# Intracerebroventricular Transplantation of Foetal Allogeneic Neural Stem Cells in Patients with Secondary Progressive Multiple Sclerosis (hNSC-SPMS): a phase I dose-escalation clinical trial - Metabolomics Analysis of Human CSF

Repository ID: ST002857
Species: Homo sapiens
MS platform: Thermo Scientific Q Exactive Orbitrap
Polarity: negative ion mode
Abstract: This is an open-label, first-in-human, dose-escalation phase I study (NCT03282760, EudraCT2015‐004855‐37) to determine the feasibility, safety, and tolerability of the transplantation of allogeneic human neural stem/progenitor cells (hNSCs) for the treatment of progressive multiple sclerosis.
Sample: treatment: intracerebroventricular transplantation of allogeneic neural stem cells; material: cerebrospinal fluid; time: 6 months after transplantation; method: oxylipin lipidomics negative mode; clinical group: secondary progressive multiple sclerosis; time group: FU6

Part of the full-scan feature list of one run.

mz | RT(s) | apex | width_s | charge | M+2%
283.0857 | 318 | 7.2e5 | 3 | - | -
300.0430 | 318 | 5.0e5 | 3 | - | -
211.0456 | 318 | 4.5e5 | 3 | - | -
625.1664 | 318 | 4.1e5 | 4 | 1 | -
206.9961 | 318 | 3.5e5 | 3 | - | -
463.0589 | 318 | 3.4e6 | 3 | - | -
223.3756 | 318 | 1.8e6 | 3 | 1 | 10
239.4453 | 318 | 1.7e6 | 3 | 1 | 11
238.6706 | 318 | 1.1e6 | 2 | - | -
313.6569 | 318 | 6.0e5 | 3 | - | -
522.0830 | 318 | 4.6e5 | 8 | - | -
222.6829 | 319 | 9.6e5 | 3 | - | -
238.6769 | 319 | 8.6e5 | 3 | - | -
465.0555 | 319 | 8.4e5 | 3 | 1 | -
589.0860 | 319 | 5.1e5 | 2 | 1 | 64
387.0607 | 319 | 5.7e5 | 2 | 1 | 18
464.0588 | 319 | 1.2e6 | 3 | - | -
521.0825 | 319 | 1.1e6 | 8 | - | -
523.0807 | 319 | 3.7e5 | 4 | - | -
449.0433 | 320 | 1.0e6 | 2 | 1 | 20
523.0618 | 321 | 9.1e5 | 2 | 1 | 32
299.0263 | 321 | 2.2e6 | 3 | - | -
300.0253 | 321 | 4.1e5 | 2 | 1 | 8
463.0590 | 324 | 2.6e6 | 2 | 1 | 23
599.0602 | 324 | 3.0e6 | 3 | 1 | 37
645.0658 | 324 | 1.0e6 | 3 | 1 | 38
509.0096 | 324 | 5.0e5 | 3 | 1 | 27
635.0369 | 324 | 5.6e5 | 3 | 1 | 70
449.3121 | 325 | 5.6e5 | 3 | 1 | 4
523.0620 | 327 | 1.6e6 | 3 | 1 | 28
447.0641 | 327 | 5.3e5 | 5 | 1 | 20
671.1000 | 329 | 8.1e6 | 3 | 1 | 48
581.0490 | 329 | 3.6e5 | 3 | 1 | 39
707.0767 | 329 | 3.9e5 | 3 | 1 | 70
255.2328 | 331 | 3.7e5 | 3 | - | -
375.2751 | 331 | 2.1e6 | 2 | 1 | -
365.2463 | 331 | 4.1e5 | 3 | 1 | 36
299.0264 | 333 | 2.4e6 | 5 | - | -
300.0255 | 333 | 4.4e5 | 5 | 1 | 10
301.0231 | 333 | 3.4e5 | 3 | - | -
